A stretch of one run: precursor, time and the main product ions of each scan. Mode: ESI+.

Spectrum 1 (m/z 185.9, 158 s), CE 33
{110.0, 1000}
{111.0, 121}
{139.1, 59}
{140.2, 39}
{156.9, 105}
{158.1, 39}
{167.1, 605}
{168.1, 189}
{169.1, 805}

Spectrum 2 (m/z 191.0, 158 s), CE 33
{130.1, 56}
{132.9, 39}
{160.8, 119}
{162.1, 58}
{172.0, 254}
{173.0, 1000}
{174.0, 258}

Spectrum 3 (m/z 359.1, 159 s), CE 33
{190.2, 268}
{191.1, 1000}

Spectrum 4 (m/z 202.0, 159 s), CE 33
{102.0, 35}
{145.0, 35}
{159.1, 42}
{183.1, 78}
{184.3, 219}
{185.1, 1000}

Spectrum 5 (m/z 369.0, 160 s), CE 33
{110.0, 51}
{185.0, 1000}

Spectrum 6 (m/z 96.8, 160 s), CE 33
{68.8, 10}
{96.9, 1000}

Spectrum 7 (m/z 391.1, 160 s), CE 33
{206.3, 172}
{207.0, 1000}

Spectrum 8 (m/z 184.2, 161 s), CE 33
{108.9, 190}
{110.0, 1000}
{156.9, 34}
{166.0, 65}
{167.0, 389}

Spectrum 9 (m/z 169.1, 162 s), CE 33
{150.1, 213}
{151.1, 1000}

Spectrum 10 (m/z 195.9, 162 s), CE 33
{162.9, 68}
{163.9, 1000}
{177.1, 40}
{178.1, 39}
{179.0, 31}
{181.8, 41}

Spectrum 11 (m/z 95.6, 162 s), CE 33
{94.9, 935}
{96.0, 1000}

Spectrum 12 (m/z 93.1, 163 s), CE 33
{60.8, 17}
{72.1, 11}
{73.9, 6}
{74.9, 15}
{90.7, 29}
{92.9, 1000}

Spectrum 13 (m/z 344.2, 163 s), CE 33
{327.3, 1000}

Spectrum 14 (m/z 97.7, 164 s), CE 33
{70.0, 6}
{97.9, 1000}

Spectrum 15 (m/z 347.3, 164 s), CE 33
{311.3, 114}
{329.2, 1000}
{330.3, 202}

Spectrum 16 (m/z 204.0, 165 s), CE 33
{185.1, 120}
{186.1, 245}
{186.9, 1000}

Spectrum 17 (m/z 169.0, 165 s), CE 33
{141.1, 67}
{150.0, 284}
{151.0, 1000}
{152.0, 252}

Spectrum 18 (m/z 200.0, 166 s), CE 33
{154.0, 1000}
{183.0, 110}

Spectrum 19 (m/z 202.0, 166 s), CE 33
{154.1, 59}
{155.1, 317}
{156.0, 1000}
{184.0, 40}
{185.0, 109}

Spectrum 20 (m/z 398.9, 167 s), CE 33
{153.9, 153}
{200.0, 1000}

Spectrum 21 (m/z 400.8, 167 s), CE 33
{154.0, 128}
{155.0, 65}
{200.1, 1000}
{201.1, 772}
{202.1, 204}

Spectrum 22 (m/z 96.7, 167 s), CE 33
{68.9, 35}
{97.0, 1000}

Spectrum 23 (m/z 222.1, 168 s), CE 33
{84.1, 51}
{148.1, 61}
{148.9, 51}
{159.1, 195}
{161.1, 109}
{163.1, 42}
{175.0, 210}
{175.9, 67}
{176.9, 104}
{178.1, 62}
{187.1, 33}
{190.0, 82}
{193.2, 82}
{194.2, 49}
{203.0, 207}
{204.2, 1000}
{205.2, 217}

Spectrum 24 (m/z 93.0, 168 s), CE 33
{91.9, 667}
{93.0, 1000}

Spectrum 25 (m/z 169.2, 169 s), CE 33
{141.0, 50}
{150.0, 217}
{151.0, 673}
{152.0, 1000}

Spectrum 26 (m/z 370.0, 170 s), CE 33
{177.1, 37}
{335.2, 1000}
{353.0, 49}

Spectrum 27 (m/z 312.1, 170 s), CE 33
{162.8, 71}
{294.8, 1000}

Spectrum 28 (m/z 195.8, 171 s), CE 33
{163.8, 1000}
{177.0, 49}
{178.0, 52}
{181.8, 49}

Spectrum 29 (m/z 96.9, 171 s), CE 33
{55.0, 7}
{96.8, 1000}

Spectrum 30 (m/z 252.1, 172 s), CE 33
{235.1, 1000}

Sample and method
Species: Nicotiana tabacum
Material: leaf
Strain: White Burley
Method: LC-MS positive ion mode, Thermo LTQ
Study: M-CMV infected Nicotiana tabacum
